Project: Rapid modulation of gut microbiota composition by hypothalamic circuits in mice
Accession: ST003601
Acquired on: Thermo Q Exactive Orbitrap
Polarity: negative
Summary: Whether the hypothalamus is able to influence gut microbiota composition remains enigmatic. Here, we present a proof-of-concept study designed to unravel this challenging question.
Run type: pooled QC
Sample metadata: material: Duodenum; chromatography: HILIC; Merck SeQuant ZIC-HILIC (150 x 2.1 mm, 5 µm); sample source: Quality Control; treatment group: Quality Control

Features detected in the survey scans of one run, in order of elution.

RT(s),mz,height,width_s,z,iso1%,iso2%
884,317.0101,1.4e5,22,-,-,-
884,296.9815,8.9e4,45,-,-,-
884,133.0103,8.7e4,61,-,-,-
884,255.0098,7.1e4,42,-,-,-
884,507.1176,5.7e4,22,-,-,-
884,312.9289,4.2e4,51,-,-,-
884,160.0413,3.0e4,22,-,-,-
887,267.1459,4.7e5,13,-,-,-
887,310.9319,6.3e4,83,-,-,-
887,381.1893,5.5e4,22,-,-,-
887,121.0055,3.6e4,25,-,-,-
890,102.0206,1.4e5,29,-,-,-
890,72.0091,3.4e4,29,-,-,-
890,173.0829,3.1e4,67,-,-,-
893,91.0279,4.1e5,32,-,-,-
893,253.1304,4.0e5,13,-,-,-
893,182.9987,1.1e5,42,-,-,-
893,133.0207,6.4e4,32,-,-,-
893,183.0564,2.8e4,19,-,-,-
897,146.9671,4.8e5,16,-,-,-
897,354.1782,2.5e5,13,-,-,-
897,372.2253,1.6e5,16,-,-,-
897,192.0344,1.1e5,96,-,-,-
897,320.1730,1.1e5,16,-,-,-
897,235.9264,5.6e4,77,-,-,-
897,90.9115,3.7e4,22,-,-,-
900,393.2142,8.2e4,16,-,-,-
903,280.0260,3.8e5,16,-,-,-
903,98.9569,3.1e5,13,-,-,-
903,377.9937,2.4e5,10,-,-,-
903,187.9425,1.4e5,54,-,-,-
903,136.8643,1.2e5,58,-,-,-
903,91.0177,9.1e4,80,-,-,-
903,229.9374,9.0e4,32,-,-,-
903,191.0204,7.9e4,22,-,-,-
903,113.0499,7.7e4,131,-,-,-
903,348.0138,5.2e4,22,-,-,-
903,233.9358,3.1e4,32,-,-,-
903,210.0705,3.1e4,26,-,-,-
906,216.9098,5.6e5,13,-,-,-
906,164.9485,3.7e5,22,-,-,-
906,181.9386,1.7e5,35,-,-,-
906,194.9375,1.3e5,13,-,-,-
906,124.9852,7.9e4,13,-,-,-
906,159.9664,7.4e4,22,-,-,-
906,196.8855,5.6e4,26,-,-,-
906,267.9524,4.9e4,48,-,-,-
909,90.9807,3.6e5,13,-,-,-
909,292.1665,1.9e5,13,-,-,-
909,154.9198,6.4e4,35,-,-,-
909,186.9303,4.5e4,29,-,-,-
913,132.8691,4.0e5,77,-,-,-
913,91.0270,3.4e5,26,-,-,-
913,175.0257,2.0e5,70,-,-,-
913,232.9318,1.4e5,48,-,-,-
913,255.0293,6.1e4,35,-,-,-
913,160.0625,3.9e4,22,-,-,-
913,238.0206,2.4e4,42,-,-,-
916,68.9958,4.0e5,61,-,-,-
916,134.8663,2.7e5,70,-,-,-
916,248.9219,2.0e5,51,-,-,-
916,286.1882,1.8e5,35,-,-,-
916,112.0417,4.3e4,29,-,-,-
916,295.2277,3.6e4,64,-,-,-
916,157.0376,3.0e4,29,-,-,-
916,217.1197,3.0e4,13,-,-,-
919,324.1677,1.4e5,13,-,-,-
919,171.0786,7.8e4,35,-,-,-
919,254.0153,7.4e4,57,-,-,-
919,164.9580,6.4e4,51,-,-,-
919,233.9304,5.6e4,45,-,-,-
919,174.0418,4.5e4,86,-,-,-
922,68.9953,3.4e5,22,-,-,-
922,380.1211,2.0e5,13,-,-,-
922,317.1255,1.7e5,13,-,-,-
922,395.2053,3.6e4,16,-,-,-
922,145.0154,2.8e4,32,-,-,-
925,329.2194,1.3e5,22,-,-,-
925,180.9740,1.0e5,57,-,-,-
925,445.0531,5.9e4,26,-,-,-
925,82.9466,5.0e4,214,-,-,-
925,216.8774,4.5e4,48,-,-,-
925,139.0049,3.9e4,64,-,-,-
925,129.0320,3.0e4,42,-,-,-
925,287.1916,2.1e4,26,-,-,-
929,158.0469,3.8e4,51,-,-,-
929,188.9338,3.0e4,45,-,-,-
932,258.1819,6.2e5,16,-,-,-
932,182.9862,3.2e5,61,-,-,-
932,315.2038,2.1e5,13,-,-,-
932,354.1781,1.0e5,16,-,-,-
932,159.9731,5.0e4,70,-,-,-
932,157.0516,4.6e4,16,-,-,-
932,226.9967,3.5e4,67,-,-,-
935,113.0563,2.1e5,317,-,-,-
935,182.9826,1.5e5,35,-,-,-
935,345.2149,1.3e5,13,-,-,-
935,359.2302,1.0e5,16,-,-,-
935,514.2839,5.8e4,45,-,-,-
935,194.9249,5.8e4,32,-,-,-
935,171.0672,3.9e4,163,-,-,-
935,108.0435,3.3e4,26,-,-,-
935,243.0624,3.1e4,25,-,-,-
938,88.0045,5.0e4,83,-,-,-
938,197.8903,2.5e4,22,-,-,-
938,162.8951,2.4e4,19,-,-,-
941,160.8430,4.9e5,51,-,-,-
941,164.8371,1.5e5,54,-,-,-
941,174.0029,8.2e4,45,-,-,-
941,107.9951,5.5e4,80,-,-,-
941,240.9108,4.0e4,48,-,-,-
941,62.9853,3.0e4,67,-,-,-
945,162.8402,5.2e5,51,-,-,-
945,187.8617,4.5e5,51,-,-,-
945,90.9814,4.1e5,38,-,-,-
945,129.9769,3.4e5,54,-,-,-
945,189.8588,2.6e5,29,-,-,-
945,235.9538,2.6e5,41,-,-,-
945,119.9482,1.4e5,51,-,-,-
945,214.8804,1.1e5,51,-,-,-
945,381.1896,1.0e5,19,-,-,-
945,160.9772,8.8e4,35,-,-,-
945,191.8563,8.0e4,16,-,-,-
945,372.2258,7.3e4,29,-,-,-
945,197.9638,5.8e4,45,-,-,-
945,258.9154,5.6e4,80,-,-,-
945,246.9877,5.5e4,160,-,-,-
945,175.9696,4.9e4,61,-,-,-
945,159.8797,4.7e4,19,-,-,-
945,148.9712,3.9e4,35,-,-,-
945,170.8717,3.0e4,41,-,-,-
945,146.9245,2.8e4,29,-,-,-
945,161.8769,2.8e4,45,-,-,-
948,253.1306,6.4e5,13,-,-,-
948,91.0285,2.8e5,19,-,-,-
948,316.1263,1.8e5,16,-,-,-
948,248.9602,5.7e4,45,-,-,-
948,121.9453,5.3e4,41,-,-,-
948,229.1558,5.0e4,41,-,-,-
948,162.9411,4.6e4,35,-,-,-
948,116.9085,4.5e4,57,-,-,-
948,148.9507,3.1e4,25,-,-,-
948,294.9537,2.6e4,22,-,-,-
951,68.9958,3.6e5,13,-,-,-
951,226.9665,9.7e4,32,-,-,-
951,462.2389,7.1e4,13,-,-,-
951,208.9351,6.2e4,51,-,-,-
951,130.9848,5.4e4,57,-,-,-
951,224.0781,3.2e4,25,-,-,-
954,158.9796,5.7e5,54,1,13,-
954,345.2144,1.5e5,13,-,-,-
954,157.9773,1.2e5,54,-,-,-
954,229.0051,9.6e4,38,-,-,-
954,180.9007,4.8e4,41,-,-,-
954,210.9323,3.8e4,41,-,-,-
954,185.8665,3.7e4,45,-,-,-
954,236.0052,3.7e4,83,-,-,-
954,182.9228,2.9e4,19,-,-,-
957,539.2816,1.1e5,16,-,-,-
957,416.2516,5.7e4,45,-,-,-
957,235.9265,3.7e4,41,-,-,-
960,258.1820,3.8e5,13,-,-,-
960,127.0049,2.8e4,22,-,-,-
964,257.0713,5.4e5,13,-,-,-
964,128.0391,4.3e4,22,-,-,-
964,192.0674,2.7e4,26,-,-,-
967,154.0569,1.5e5,16,-,-,-
967,252.0391,1.2e5,13,-,-,-
967,253.9870,9.3e4,19,-,-,-
967,172.0988,5.4e4,67,-,-,-
970,318.1430,8.2e5,13,-,-,-
970,226.0696,6.1e5,13,-,-,-
970,222.0500,4.8e5,19,-,-,-
970,331.1137,4.7e5,13,-,-,-
970,158.0581,4.7e5,362,-,-,-
970,68.9958,3.9e5,29,-,-,-
970,239.0400,3.6e5,19,-,-,-
970,155.0604,3.0e5,13,-,-,-
970,190.0397,2.6e5,13,-,-,-
970,162.0711,2.3e5,13,-,-,-
970,182.9822,1.8e5,70,-,-,-
970,231.0610,1.1e5,19,-,-,-
970,137.0368,1.1e5,26,-,-,-
970,199.0509,9.2e4,13,-,-,-
970,248.0511,9.1e4,19,-,-,-
970,268.0546,8.8e4,13,-,-,-
970,294.9903,7.8e4,13,-,-,-
970,162.0776,7.0e4,16,-,-,-
970,282.0053,6.5e4,13,-,-,-
970,284.0023,5.1e4,13,-,-,-
970,218.0554,4.0e4,13,-,-,-
970,135.0196,3.5e4,32,-,-,-
970,183.0552,2.6e4,57,-,-,-
973,212.0214,1.6e5,19,-,-,-
973,274.0112,6.6e4,16,-,-,-
973,312.9288,4.9e4,29,-,-,-
973,173.0576,4.2e4,131,-,-,-
973,88.9886,4.0e4,61,-,-,-
973,157.0517,3.0e4,26,-,-,-
973,223.0466,2.9e4,86,-,-,-
